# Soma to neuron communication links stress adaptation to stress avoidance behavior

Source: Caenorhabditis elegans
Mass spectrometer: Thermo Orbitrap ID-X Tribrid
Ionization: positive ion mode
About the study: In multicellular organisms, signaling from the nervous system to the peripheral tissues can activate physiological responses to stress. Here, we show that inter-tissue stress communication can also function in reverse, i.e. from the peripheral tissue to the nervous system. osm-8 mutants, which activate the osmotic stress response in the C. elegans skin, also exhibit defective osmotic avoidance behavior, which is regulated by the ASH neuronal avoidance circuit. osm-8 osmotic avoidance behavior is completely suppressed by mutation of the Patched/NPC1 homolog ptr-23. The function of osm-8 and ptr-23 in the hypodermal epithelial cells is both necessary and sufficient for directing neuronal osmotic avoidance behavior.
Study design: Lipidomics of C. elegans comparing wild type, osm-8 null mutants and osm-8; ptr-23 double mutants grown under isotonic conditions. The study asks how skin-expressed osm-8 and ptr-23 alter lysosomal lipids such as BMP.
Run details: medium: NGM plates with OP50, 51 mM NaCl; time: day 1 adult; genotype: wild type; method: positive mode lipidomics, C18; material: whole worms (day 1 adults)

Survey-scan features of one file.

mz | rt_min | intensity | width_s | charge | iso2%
716.401 | 5.21 | 7.0e5 | 9 | 1 | 14
766.825 | 5.21 | 4.7e5 | 8 | 3 | -
1149.734 | 5.21 | 2.9e5 | 11 | 2 | -
575.621 | 5.21 | 2.2e5 | 9 | - | -
575.872 | 5.21 | 1.8e5 | 8 | 2 | -
1151.239 | 5.21 | 1.7e5 | 9 | - | -
355.284 | 5.23 | 7.0e5 | 8 | - | -
844.549 | 5.23 | 4.3e5 | 14 | 1 | -
377.266 | 5.23 | 3.3e5 | 8 | - | -
512.395 | 5.23 | 3.0e5 | 8 | - | -
400.342 | 5.23 | 2.6e5 | 11 | - | -
772.491 | 5.28 | 6.4e5 | 47 | 1 | -
392.264 | 5.28 | 3.5e5 | 190 | - | -
470.420 | 5.28 | 2.7e5 | 9 | - | -
748.491 | 5.28 | 2.7e5 | 21 | 1 | -
540.499 | 5.31 | 1.5e6 | 6 | 1 | -
402.285 | 5.31 | 1.9e5 | 160 | - | -
412.378 | 5.33 | 7.3e5 | 8 | - | -
368.425 | 5.33 | 1.6e5 | 18 | - | -
359.316 | 5.36 | 5.9e5 | 8 | - | -
824.522 | 5.36 | 5.7e5 | 9 | 1 | -
381.297 | 5.36 | 5.4e5 | 6 | - | -
352.233 | 5.36 | 3.8e5 | 134 | - | -
348.238 | 5.36 | 3.0e5 | 192 | - | -
462.270 | 5.36 | 2.4e5 | 254 | - | -
782.533 | 5.36 | 2.2e5 | 12 | - | -
267.120 | 5.36 | 1.6e5 | 26 | - | -
471.220 | 5.36 | 1.5e5 | 9 | - | -
818.523 | 5.38 | 2.4e5 | 9 | 1 | -
341.305 | 5.38 | 1.9e5 | 6 | - | -
463.301 | 5.38 | 1.7e5 | 8 | - | -
1150.737 | 5.41 | 3.0e5 | 8 | - | -
350.217 | 5.43 | 5.2e5 | 255 | 1 | -
448.290 | 5.43 | 4.7e5 | 254 | 1 | -
334.222 | 5.43 | 4.5e5 | 192 | 1 | -
402.249 | 5.43 | 2.8e5 | 255 | - | -
812.544 | 5.43 | 2.4e5 | 14 | 1 | -
279.159 | 5.46 | 1.4e6 | 68 | - | -
478.389 | 5.46 | 1.0e6 | 62 | 1 | -
1065.160 | 5.46 | 4.6e5 | 8 | 2 | -
